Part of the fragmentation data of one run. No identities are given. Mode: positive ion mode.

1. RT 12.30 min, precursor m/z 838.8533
peaks = {836.5747: 12, 835.5804: 12, 835.3149: 9, 770.8677: 10, 703.8610: 9, 702.9298: 12, 702.8653: 27, 634.8776: 13, 585.4488: 11, 566.8821: 20, 565.2427: 17, 503.2563: 22, 498.9122: 14, 430.9161: 42, 362.9276: 10, 226.9529: 100, 175.1256: 14, 158.9629: 13}

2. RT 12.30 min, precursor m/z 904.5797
peaks = {904.5679: 37, 901.5897: 20, 865.5062: 17, 702.8742: 15, 634.8843: 31, 631.2725: 16, 623.2883: 16, 593.2757: 15, 575.2659: 15, 553.2567: 53, 539.2392: 17, 521.2488: 19, 520.2462: 30, 492.2645: 15, 430.9153: 26, 362.9309: 25, 226.9512: 100, 158.9656: 23}

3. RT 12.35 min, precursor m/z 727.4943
peaks = {727.4871: 9, 688.4354: 2, 687.4467: 11, 686.4398: 45, 685.4375: 100, 269.2907: 2, 216.9277: 3}

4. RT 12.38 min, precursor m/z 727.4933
peaks = {725.4981: 2, 703.4293: 3, 688.4479: 2, 687.4342: 11, 686.9124: 2, 686.5901: 2, 686.4359: 41, 685.5551: 2, 685.4321: 100, 685.2805: 2, 657.8568: 2, 285.1716: 2, 226.9518: 3, 205.1256: 2, 158.9617: 2}

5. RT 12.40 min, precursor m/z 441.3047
peaks = {439.5024: 26, 439.2599: 17, 438.5039: 100, 400.2596: 15, 374.2399: 19, 372.9709: 16, 372.1624: 14, 371.1570: 28, 342.8343: 14, 327.0767: 20, 323.0933: 16, 313.2556: 17, 250.2471: 15, 227.0874: 17, 226.9473: 29, 164.8984: 15, 147.1226: 13, 52.9348: 16}

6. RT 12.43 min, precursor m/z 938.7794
peaks = {936.5887: 12, 934.5807: 26, 915.8575: 11, 895.5850: 11, 770.8264: 12, 733.3423: 12, 702.8613: 22, 634.8756: 17, 630.2423: 15, 629.2108: 13, 622.7396: 11, 590.2970: 12, 498.9034: 25, 432.9256: 13, 362.9266: 16, 277.1782: 25, 276.1472: 14, 226.9514: 100}

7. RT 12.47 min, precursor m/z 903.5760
peaks = {903.5732: 41, 901.6002: 27, 899.6982: 28, 702.8671: 23, 661.2979: 27, 634.8758: 22, 593.2734: 17, 576.2913: 19, 575.2575: 28, 566.8813: 20, 548.2682: 26, 539.2455: 32, 520.2421: 18, 519.2320: 18, 365.2058: 16, 362.9278: 31, 226.9525: 100, 158.9644: 27}

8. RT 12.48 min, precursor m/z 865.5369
peaks = {594.2750: 4, 593.2781: 100, 592.2703: 59, 592.0784: 3, 587.2207: 2, 575.2827: 3, 565.3262: 3, 547.2714: 4, 534.2568: 3, 533.2563: 38, 520.2353: 4, 519.2482: 3, 487.2465: 2, 459.2247: 4, 430.9182: 4, 362.9203: 3, 226.9499: 7, 213.9314: 3}

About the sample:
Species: Cyanobacteria
Instrument: maXis
Preparation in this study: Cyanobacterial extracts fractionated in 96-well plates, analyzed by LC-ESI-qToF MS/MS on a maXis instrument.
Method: LC-ESI-qToF MS/MS, maXis
Dataset: Cyanobacteria
Repository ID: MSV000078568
